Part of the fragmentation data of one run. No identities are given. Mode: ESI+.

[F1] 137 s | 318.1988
84.0834, 15
104.0557, 24
159.1183, 24
159.1396, 15
167.1117, 12
170.0839, 19
171.1141, 8
175.1301, 13
187.1105, 100
188.1272, 29
189.1087, 20
201.1230, 12
221.0735, 14
227.1076, 13
227.1784, 14
242.0499, 15
245.2300, 16
247.0967, 9
273.2509, 13
281.1779, 14
282.1820, 10
299.1518, 7
301.8936, 6
303.2355, 5
316.2251, 7

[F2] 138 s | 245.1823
85.0459, 19
86.0976, 100
132.1092, 16
165.1658, 19
198.1301, 16
209.0799, 17
226.1581, 7

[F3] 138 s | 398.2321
103.0392, 11
116.0725, 24
132.1011, 13
158.0825, 12
160.0617, 11
160.0979, 14
176.1268, 16
188.0777, 13
204.1245, 88
207.1320, 14
215.1367, 13
220.1515, 10
231.0952, 10
234.1318, 10
248.1528, 100
292.1782, 9
296.1409, 10
327.1978, 10
352.1741, 10
353.2087, 15
354.2105, 81
355.1905, 18
355.2175, 10
368.7873, 10
377.1870, 11
382.2223, 13
384.2234, 20
398.2368, 96

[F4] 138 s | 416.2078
103.0392, 38
103.0760, 15
110.0763, 19
116.0665, 19
131.1063, 16
133.0891, 16
136.0718, 15
160.0906, 18
166.1107, 21
185.0919, 15
191.1284, 16
203.0926, 19
204.1229, 21
218.1385, 19
228.1262, 18
248.1523, 23
297.1472, 20
347.1208, 19
353.1775, 27
364.1489, 15
380.2353, 28
396.9420, 20
398.1981, 16
398.2345, 100
399.1890, 57
414.2328, 20
414.4316, 16
416.2128, 74

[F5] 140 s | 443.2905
135.0898, 8
160.0976, 14
165.0540, 10
176.1073, 9
176.1327, 17
204.1209, 14
213.1087, 10
234.1434, 17
248.1440, 9
252.1752, 10
265.8793, 8
276.1465, 14
293.1766, 11
336.2006, 16
354.0935, 10
370.2479, 11
380.2275, 12
381.2261, 15
398.2366, 100
399.1956, 11
399.2449, 24
400.2535, 8
409.2230, 9
424.1505, 8
428.2094, 10
434.7005, 9
440.7318, 11
441.1353, 11

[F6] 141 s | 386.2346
84.0634, 3
95.0470, 3
103.0379, 2
113.0575, 2
121.0867, 2
133.0862, 6
213.0597, 3
235.1179, 6
239.1234, 2
253.1199, 4
279.1455, 3
295.1852, 4
297.1502, 2
305.1702, 2
312.1941, 3
323.1765, 2
326.0366, 3
338.1433, 2
341.0746, 2
341.1809, 74
342.1859, 11
342.2232, 4
348.7297, 3
350.2183, 5
356.8858, 2
368.2260, 5
384.2533, 5
386.2386, 100

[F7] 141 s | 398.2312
103.0388, 8
110.0717, 8
133.0820, 7
140.0730, 6
147.0641, 8
160.0986, 26
161.0984, 7
161.1196, 7
177.1267, 9
179.0802, 7
191.0958, 8
204.1221, 27
220.1551, 7
223.1075, 6
230.1108, 6
248.1496, 32
249.1702, 7
277.1482, 10
279.1274, 7
283.1752, 6
326.2160, 13
337.2066, 8
354.2128, 100
355.1570, 8
355.2149, 19
382.2038, 8
391.2647, 8
398.2350, 46

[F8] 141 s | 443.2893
103.0429, 8
116.0756, 11
137.0701, 8
160.0896, 9
166.0974, 10
203.1455, 9
204.1255, 51
205.0953, 10
223.1216, 8
227.0691, 8
231.1029, 8
232.1300, 8
234.1320, 11
248.1522, 18
278.1636, 23
293.1772, 9
317.1656, 10
336.2037, 8
364.2442, 9
370.2435, 10
378.2075, 8
380.2278, 9
397.2150, 9
398.2393, 100
399.2465, 47
427.2475, 9
428.2373, 17
435.2062, 9

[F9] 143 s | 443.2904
116.0736, 3
144.0647, 4
147.0713, 3
157.0687, 3
160.0986, 26
195.0769, 2
204.0866, 2
204.1230, 19
208.0707, 3
212.1020, 3
220.1557, 11
248.1489, 19
249.1647, 3
280.1467, 2
292.1773, 12
321.1018, 3
348.1266, 2
354.1912, 3
370.2432, 6
380.2289, 12
382.2289, 3
387.2312, 2
394.7235, 3
398.2379, 100
399.2447, 17
400.2465, 3
408.2313, 3
428.2539, 8

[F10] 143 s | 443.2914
116.0727, 8
136.0749, 4
160.1013, 6
161.1001, 4
166.0801, 4
176.1345, 6
191.0921, 6
204.1225, 23
205.1214, 5
220.1524, 4
228.1215, 4
248.1491, 32
249.1573, 4
292.1781, 10
305.1625, 4
322.1899, 4
336.2012, 5
370.2437, 5
371.2490, 5
380.2254, 11
381.2278, 4
398.2384, 100
399.2395, 32
400.2430, 7
408.2206, 4
426.2491, 4
428.2511, 5
443.2957, 4

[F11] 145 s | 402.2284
89.0607, 7
103.0412, 25
132.0783, 4
133.0869, 12
145.0922, 4
173.1295, 5
177.1156, 7
191.0919, 9
203.1406, 6
222.1248, 4
233.1375, 4
235.1245, 6
243.1483, 6
251.1184, 4
251.1511, 6
324.1963, 4
355.2090, 8
356.2072, 6
356.2355, 6
367.2000, 9
367.2475, 6
371.2188, 4
384.2278, 9
385.2104, 100
386.2067, 14
387.2114, 7
400.2565, 7
402.2334, 22

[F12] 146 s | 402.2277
84.0839, 6
89.0625, 9
103.0399, 19
103.0760, 6
119.0759, 8
120.0825, 6
131.0730, 9
133.0832, 5
134.0874, 8
147.0791, 5
177.1103, 8
191.0881, 5
199.1730, 7
203.0972, 5
225.1404, 6
228.1155, 7
279.1747, 5
284.1746, 7
315.2054, 5
323.1636, 6
346.1865, 6
368.1896, 5
384.2532, 6
385.1594, 6
385.2083, 100
386.2122, 17
387.2195, 9
402.2332, 56

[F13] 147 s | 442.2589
88.0800, 11
103.0446, 10
116.0717, 11
117.0921, 9
126.0589, 9
134.0928, 12
160.0933, 9
173.0896, 13
175.1006, 11
204.1213, 18
224.2051, 10
245.1933, 11
248.1510, 60
253.1609, 11
264.1817, 10
292.1736, 36
293.1727, 10
336.2004, 31
357.2067, 9
380.2306, 10
385.7204, 9
398.2378, 30
400.6770, 12
408.2260, 12
426.2321, 17
428.2548, 9
440.7129, 9
442.2616, 100

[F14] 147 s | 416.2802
89.0602, 2
103.0400, 2
133.0862, 12
177.1115, 6
265.1680, 1
327.2010, 3
371.2290, 43
372.2361, 5
372.2832, 1
373.2325, 2
398.2393, 6
399.2412, 1
416.2850, 100

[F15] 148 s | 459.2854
103.0432, 13
119.0594, 5
133.0872, 6
174.1148, 5
174.1301, 4
175.1022, 5
176.1263, 4
204.1219, 17
205.1279, 10
219.1411, 5
231.1308, 4
248.1498, 9
262.1640, 7
292.1747, 10
306.1893, 7
336.1977, 15
337.2020, 6
371.2260, 4
380.2319, 7
394.2462, 7
412.2568, 24
414.2667, 12
415.2731, 4
442.2646, 100
443.2155, 13
443.2668, 25
445.2671, 6
457.2655, 10

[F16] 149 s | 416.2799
89.0603, 3
103.0402, 2
131.0717, 1
133.0864, 9
174.0608, 1
177.1145, 6
178.1207, 1
207.1144, 1
265.1252, 1
283.1771, 1
320.1828, 1
327.1982, 1
353.1800, 1
370.2533, 2
371.2264, 47
372.2297, 10
373.2257, 2
398.2381, 12
399.1846, 2
399.2373, 1
414.2217, 1
416.2847, 100

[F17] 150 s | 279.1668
86.0967, 10
120.0814, 100
129.1080, 18
149.0225, 11
151.0772, 11
177.1446, 10
201.0372, 11
205.0792, 6
210.9053, 9
217.0771, 14
219.8445, 7
221.0736, 13
232.1217, 3
235.1122, 14
235.1653, 13
239.9400, 11
243.2956, 9
244.1352, 7
250.0780, 9

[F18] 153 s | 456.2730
121.0844, 12
129.0982, 14
130.0822, 12
171.1184, 14
174.1114, 28
196.1084, 15
218.1400, 67
219.1506, 14
243.2056, 14
262.1641, 71
266.1572, 14
278.1819, 14
303.1736, 18
306.1970, 37
307.1932, 45
359.1883, 12
394.2387, 19
412.2557, 58
414.2582, 15
415.2269, 12
415.2587, 20
423.2167, 14
442.2659, 45
453.1703, 20
453.2372, 21
454.2106, 15
454.2395, 28
456.2775, 100

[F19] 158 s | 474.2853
102.0573, 6
103.0388, 4
114.0555, 4
129.1001, 4
188.1401, 3
191.0900, 3
221.1372, 7
228.1318, 4
230.1220, 3
245.1045, 4
262.1637, 6
267.1539, 12
271.1208, 14
272.1173, 3
283.1773, 3
324.1724, 4
325.1788, 3
370.7059, 4
412.2170, 3
429.2405, 23
430.2411, 7
431.2386, 4
456.2293, 4
456.2806, 11
457.2864, 5
472.2795, 4
472.3122, 4
474.2895, 100

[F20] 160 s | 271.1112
136.9704, 33
140.9175, 6
145.0258, 26
167.0712, 23
173.0953, 26
174.9912, 31
192.1375, 5
207.1239, 20
211.0060, 51
212.0081, 20
218.1354, 19
247.0242, 67
248.0165, 12
249.0715, 20
252.1411, 14
252.2016, 16
269.1382, 22
271.1135, 100

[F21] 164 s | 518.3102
103.0389, 4
129.0593, 2
133.0842, 2
134.0895, 2
177.1129, 2
191.0939, 2
221.1372, 2
235.1233, 3
237.1434, 2
253.1680, 2
255.1281, 2
279.1387, 3
358.0687, 2
406.2179, 2
438.1778, 2
441.9904, 2
458.4481, 2
459.2937, 2
462.2776, 2
473.2596, 14
474.2615, 6
474.3401, 3
485.4973, 2
500.3031, 2
516.3013, 4
516.4821, 2
516.7875, 2
518.3168, 100

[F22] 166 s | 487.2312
103.0415, 100
103.0722, 24
104.0445, 20
147.0659, 21
156.0762, 17
176.1334, 14
177.1328, 18
185.0918, 14
191.0905, 41
191.1281, 29
204.1246, 14
206.1358, 15
232.1545, 14
235.1189, 33
251.1630, 14
279.1467, 21
323.1748, 20
367.1938, 27
426.2704, 17
441.2290, 42
442.2471, 22
453.2736, 23
470.3037, 20
471.2832, 17
473.7764, 19
484.5723, 15
485.2548, 17
487.2361, 66

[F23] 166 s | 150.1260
91.0563, 23
119.0878, 20
132.0063, 5
150.1298, 100

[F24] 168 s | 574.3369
103.0366, 3
160.0961, 5
202.1100, 2
204.1214, 10
205.1225, 2
220.1580, 3
248.1505, 28
249.1517, 7
292.1733, 28
293.1791, 7
308.2036, 5
336.2023, 26
337.2023, 4
380.2276, 18
381.2371, 4
382.2375, 2
424.2545, 9
468.2787, 2
487.2851, 2
488.2890, 3
502.3239, 4
529.5488, 2
530.3283, 11
546.3519, 7
557.3405, 2
558.3195, 2
564.0455, 3
574.3436, 100

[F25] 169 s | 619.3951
194.1504, 14
228.1135, 12
247.1245, 13
248.1413, 19
266.1362, 13
292.1787, 25
293.1783, 27
322.1963, 18
331.9497, 12
336.2007, 79
366.2114, 13
380.2291, 29
424.2581, 41
437.2247, 17
455.9839, 23
478.9788, 12
501.2289, 13
541.0368, 14
546.3400, 13
547.3650, 13
574.3437, 100
575.3462, 38
576.3446, 22
598.1280, 20
604.3498, 52
605.3524, 21
608.2482, 13
619.4006, 14

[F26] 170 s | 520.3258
89.0605, 28
103.0408, 34
133.0843, 67
142.9375, 16
147.0699, 14
177.1117, 37
226.0842, 12
235.1123, 12
243.1267, 14
265.1774, 12
279.1465, 12
291.1139, 16
294.1398, 14
307.1644, 11
309.2010, 14
326.2139, 12
335.1618, 12
337.1868, 12
404.0844, 13
459.2801, 15
475.2158, 12
503.3124, 56
503.9932, 13
504.3125, 17
509.7555, 15
517.2863, 19
518.2815, 51
520.3301, 100

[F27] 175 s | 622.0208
124.0724, 3
129.0541, 3
147.0679, 3
250.9131, 2
258.9544, 3
265.1489, 3
289.9437, 4
292.1676, 3
296.9543, 2
311.9548, 3
320.1764, 3
331.9527, 3
378.1716, 3
380.2221, 3
393.9662, 3
439.2712, 3
455.9880, 5
475.9944, 5
477.9876, 4
540.0095, 5
555.0164, 2
561.2495, 5
575.2991, 4
602.3441, 3
620.2518, 5
620.3502, 18
620.4056, 3
622.0272, 100

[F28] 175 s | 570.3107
160.0629, 12
171.1126, 13
177.1080, 15
228.1068, 22
230.0518, 12
253.0399, 13
271.9149, 11
276.1725, 17
300.9887, 13
317.1833, 19
318.0561, 18
330.1240, 11
341.0935, 13
366.6635, 12
386.0092, 13
390.1811, 13
419.4027, 26
462.8743, 17
477.7754, 14
481.2512, 11
499.2240, 19
533.1978, 11
566.8518, 21
567.1656, 12
567.2520, 23
568.2657, 14
568.6385, 15
570.3130, 100

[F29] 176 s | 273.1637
97.9455, 16
110.0720, 92
111.0451, 53
123.0473, 70
125.0981, 67
135.0837, 100
175.1263, 57
197.1234, 61
246.1555, 61
249.9630, 68
250.0124, 33
250.0393, 79
253.0777, 61
254.1985, 59
256.1685, 67

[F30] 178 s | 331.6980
87.0419, 31
89.0616, 41
89.0903, 34
98.0596, 34
99.0959, 25
111.0705, 29
117.0876, 25
120.0810, 49
132.1012, 28
133.0871, 55
142.0865, 50
161.0998, 27
167.1097, 42
173.0875, 24
186.1230, 32
194.1243, 30
202.1501, 23
217.0822, 29
220.1534, 27
228.1841, 26
246.1320, 31
248.1490, 48
250.1566, 26
264.1797, 36
266.1577, 23
279.1461, 36
292.1800, 100
295.8859, 25

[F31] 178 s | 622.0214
103.0396, 5
175.0951, 4
177.1100, 4
191.0774, 3
229.9244, 6
235.1147, 4
268.9951, 3
276.0729, 3
290.9313, 3
321.0630, 3
331.9587, 5
339.2407, 3
365.1422, 3
368.1728, 3
373.9666, 3
393.9627, 4
458.0033, 3
488.9366, 3
540.0178, 4
550.7073, 3
558.0092, 4
559.0344, 3
573.2459, 4
605.3303, 12
606.3303, 10
620.2811, 5
620.3478, 22
622.0270, 100

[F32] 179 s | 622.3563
89.0578, 5
103.0388, 19
131.0737, 6
133.0862, 10
177.1104, 8
191.0888, 4
206.1362, 5
229.9164, 4
235.1213, 6
245.9411, 4
255.0815, 4
287.9438, 5
331.9643, 6
339.2175, 4
393.9702, 5
413.9756, 4
415.9731, 5
476.0054, 4
477.9923, 3
528.2404, 3
540.0090, 3
544.3204, 8
575.3389, 11
605.3391, 17
606.3391, 10
619.3080, 4
620.3810, 16
622.3647, 100

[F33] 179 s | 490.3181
103.0766, 18
132.0779, 8
133.0846, 19
133.1028, 9
169.0961, 12
171.1454, 8
188.0687, 8
191.1302, 8
239.1391, 10
244.1280, 8
246.1018, 8
252.0799, 9
259.1117, 9
281.1429, 9
297.2108, 8
327.6695, 8
367.1914, 8
384.1314, 9
385.2537, 11
413.6675, 11
416.2751, 7
456.1720, 9
473.2923, 40
475.2123, 10
484.9083, 8
486.2609, 8
488.3455, 22
490.3221, 100

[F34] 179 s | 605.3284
87.0661, 8
103.0407, 12
131.0737, 7
133.0876, 37
143.1184, 7
175.0963, 10
177.0942, 7
206.1483, 8
207.1290, 7
220.1240, 15
221.1396, 11
289.1672, 10
297.6884, 8
309.2024, 8
375.2384, 12
413.1967, 7
473.2033, 7
494.3976, 8
508.7660, 8
561.3120, 9
562.2943, 9
591.3524, 21
593.2527, 8
599.2885, 7
599.6317, 8
603.2713, 8
603.7866, 9
605.3347, 100

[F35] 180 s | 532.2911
144.0636, 11
157.1329, 15
169.0860, 9
170.0885, 11
177.1112, 11
188.1268, 11
189.1140, 11
192.0683, 19
202.1532, 10
326.2146, 16
327.1372, 14
342.9637, 9
349.1793, 10
356.1545, 10
371.2214, 11
439.2570, 14
444.2006, 12
454.1774, 10
470.2671, 10
497.2624, 17
497.7959, 11
518.2515, 14
524.9434, 14
529.7592, 10
530.1397, 9
530.1653, 10
530.6716, 12
532.2939, 100

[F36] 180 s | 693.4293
102.0588, 5
105.0690, 8
155.0716, 5
174.1059, 5
200.1225, 5
201.0881, 5
218.1419, 14
262.1647, 30
263.1700, 5
279.1280, 6
306.1915, 29
333.2021, 7
350.2149, 36
394.2455, 37
437.0975, 5
438.2721, 48
482.2925, 28
483.2939, 11
516.1846, 5
526.3170, 20
527.3195, 8
577.5813, 6
592.3551, 6
658.4011, 5
671.3029, 6
676.4075, 100
677.4129, 36
678.4103, 8

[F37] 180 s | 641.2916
103.0447, 4
131.0717, 5
173.1237, 4
188.0608, 5
217.1382, 5
230.1521, 4
239.1068, 5
283.1656, 4
357.1497, 4
377.2073, 5
378.2448, 5
410.1962, 4
424.2148, 6
461.2379, 9
468.7225, 4
498.2499, 4
525.2820, 15
562.2564, 4
583.2880, 26
584.2900, 11
588.3081, 4
637.9766, 5
638.3592, 6
638.6401, 4
639.2677, 4
639.3738, 4
639.6637, 5
641.3011, 100

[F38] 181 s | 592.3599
93.0654, 63
99.0437, 69
147.0661, 49
162.1026, 60
195.0798, 81
218.1480, 60
231.1762, 62
232.0931, 54
243.1137, 50
245.0797, 63
277.1111, 62
291.1257, 55
337.1926, 67
345.1425, 56
415.1158, 64
416.1935, 47
449.1791, 54
483.7804, 51
494.2923, 56
497.2490, 54
526.2450, 55
548.0010, 69
563.1443, 56
575.3215, 63
589.4088, 64
590.3190, 48
590.4083, 100
592.3675, 54

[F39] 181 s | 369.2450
87.0485, 75
89.0593, 65
102.0521, 40
113.0741, 37
123.1211, 34
130.0503, 42
134.0986, 34
147.1075, 45
186.1158, 100
191.0659, 54
191.1563, 40
212.1459, 47
232.1714, 34
235.1562, 43
284.0828, 49
285.1222, 34
292.1729, 68
308.2067, 52
325.1591, 44
331.0170, 51
336.1996, 66
337.1660, 54
347.1168, 34
352.2438, 60
353.7209, 47
361.2105, 36
367.1522, 42
367.1925, 37

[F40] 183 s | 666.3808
103.0390, 11
133.0878, 6
147.0671, 3
175.0966, 3
177.1114, 3
198.0907, 3
207.1222, 7
212.0829, 3
213.1199, 3
249.1467, 3
309.1837, 3
311.9298, 2
338.2105, 2
353.2080, 3
382.2391, 4
427.2701, 3
500.2776, 3
586.0208, 2
589.2878, 3
589.3710, 3
619.3782, 5
622.0300, 17
649.3671, 13
650.3574, 4
663.3467, 3
664.3625, 5
664.4183, 6
666.3903, 100

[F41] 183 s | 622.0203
145.0961, 40
210.9250, 40
235.1188, 50
237.1462, 38
244.1037, 39
250.1732, 50
269.9212, 46
289.9437, 40
307.0833, 41
324.1477, 40
331.9531, 91
351.9553, 41
368.1673, 62
393.9690, 47
395.9776, 67
408.2595, 45
413.9730, 45
456.2203, 52
474.5336, 43
477.9976, 50
501.2533, 64
539.9899, 45
563.2928, 39
588.3573, 59
606.3138, 100
607.3254, 70
619.3896, 54
620.3737, 57

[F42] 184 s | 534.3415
97.0651, 35
103.0786, 29
110.0739, 36
129.0606, 28
131.0692, 25
133.0874, 48
167.0824, 35
177.1095, 100
206.1163, 26
242.0265, 30
252.1542, 28
257.1182, 26
265.1139, 28
322.1440, 26
327.0948, 26
377.7119, 26
398.4456, 33
422.1425, 29
439.9148, 34
446.9164, 34
451.2782, 29
464.0609, 25
517.3147, 72
526.2537, 31
531.2479, 31
531.4652, 39
532.1207, 29
532.3677, 61

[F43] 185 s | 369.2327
110.0700, 36
112.0770, 27
133.0891, 82
134.0466, 39
138.0315, 43
147.1307, 35
160.9884, 46
161.0364, 45
182.0729, 69
243.1340, 30
259.0842, 26
265.0919, 32
279.1036, 30
286.1758, 33
287.1487, 27
300.0753, 26
303.1847, 27
306.1425, 27
306.1881, 44
319.0786, 45
321.1829, 27
333.1730, 25
350.2218, 100
352.2414, 26
354.1863, 59
359.1859, 26
361.7281, 30
367.1689, 49

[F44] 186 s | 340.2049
80.0566, 9
86.1002, 7
89.0608, 75
90.0652, 6
102.0690, 8
103.0753, 7
107.0732, 7
108.0799, 7
117.0887, 12
133.0866, 100
134.0909, 13
146.0993, 6
158.0802, 7
175.0982, 7
177.1122, 59
199.1271, 7
219.1270, 7
221.1413, 9
263.1423, 6
265.1618, 17
275.1729, 6
276.0671, 7
278.0900, 6
309.1859, 14
310.1988, 8
327.2093, 7
338.6722, 6
340.2065, 10

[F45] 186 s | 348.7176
89.0612, 100
102.0682, 10
103.0402, 9
125.0357, 9
129.0637, 7
131.0724, 16
133.0865, 73
134.0915, 8
146.0970, 10
154.1133, 9
155.0995, 19
177.1144, 54
191.1266, 11
195.1172, 7
197.1704, 10
199.1279, 18
207.1274, 9
221.1375, 26
237.1414, 7
243.1513, 8
244.1123, 9
254.0277, 9
274.1706, 8
283.1784, 7
296.0371, 9
310.1721, 10
340.2057, 13
340.7232, 12

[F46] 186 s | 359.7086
89.0612, 100
107.0641, 14
130.0335, 14
133.0868, 86
144.0798, 12
163.0729, 11
166.0885, 15
177.1127, 46
188.1050, 15
199.1766, 18
221.1426, 20
227.1755, 73
232.1299, 16
241.1511, 10
243.1481, 11
254.1461, 27
267.8224, 15
283.1967, 11
299.1725, 18
303.1730, 10
304.1855, 11
309.1644, 11
318.6942, 11
341.2223, 14
351.1993, 97
352.2002, 18
353.2139, 14
357.8318, 11

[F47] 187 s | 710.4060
86.0961, 4
103.0403, 5
103.0499, 6
131.0663, 4
133.0857, 20
175.0977, 6
191.1004, 5
221.1373, 4
230.0426, 4
274.1061, 4
279.1446, 4
308.1718, 4
320.1985, 4
374.2296, 4
378.1787, 4
395.2077, 4
418.1978, 4
430.1779, 5
436.2409, 4
489.1059, 4
551.2996, 4
601.9603, 4
693.3338, 4
693.3900, 15
694.3787, 10
695.3939, 4
708.4394, 9
710.4150, 100

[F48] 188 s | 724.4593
103.0424, 29
131.0702, 26
224.1021, 37
265.1645, 20
287.1697, 24
310.9921, 23
375.1562, 31
393.1663, 19
465.1235, 22
533.0307, 23
535.0558, 25
535.2008, 20
575.2947, 20
577.2971, 21
582.1100, 27
602.7345, 20
611.2460, 24
630.6060, 27
659.2917, 20
676.3345, 23
676.8615, 32
682.5660, 31
692.3171, 22
707.3310, 24
710.0552, 23
722.3580, 20
722.6950, 30
724.4511, 100

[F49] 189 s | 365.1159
89.0596, 16
90.0659, 5
91.0727, 6
102.0674, 7
103.0404, 5
129.0993, 6
133.0878, 17
159.0960, 5
161.1157, 4
165.0739, 5
185.1288, 5
207.1170, 5
213.0854, 5
217.1012, 5
221.1392, 6
229.1260, 5
244.1120, 6
249.0743, 4
276.1560, 5
279.1430, 5
281.1205, 6
281.1547, 6
285.3030, 6
309.0376, 5
313.1845, 5
328.1960, 5
363.1815, 8
365.1167, 100

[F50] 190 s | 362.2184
86.0979, 10
87.0475, 14
89.0616, 67
99.0436, 8
102.0685, 14
110.0750, 7
129.0990, 7
133.0873, 100
155.0979, 6
164.1005, 11
175.1007, 8
177.1141, 26
185.0798, 7
187.1418, 7
212.0666, 6
221.1400, 15
222.1483, 7
226.1760, 8
235.1144, 9
241.1506, 9
265.1470, 9
302.1311, 7
324.2136, 8
325.2466, 8
326.2197, 7
345.1793, 7
347.6928, 9
360.1760, 8

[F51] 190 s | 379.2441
89.0599, 56
103.0410, 25
120.0796, 27
133.0846, 62
155.0994, 16
177.1055, 16
191.0623, 17
191.1146, 15
210.1157, 16
221.0847, 20
221.1373, 58
232.1325, 15
235.1136, 29
256.1679, 15
267.1643, 15
271.1400, 16
287.1697, 15
317.6968, 19
351.2026, 29
356.2314, 16
359.2309, 15
362.2237, 100
362.7201, 26
370.7348, 28
371.7375, 35
373.2139, 20
373.7197, 15
377.2128, 15

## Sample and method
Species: Homo sapiens
Instrument: maXis
Preparation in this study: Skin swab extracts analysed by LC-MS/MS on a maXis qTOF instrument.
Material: skin swab extract
Title: skin swabs
Tags: skin swabs, lesions
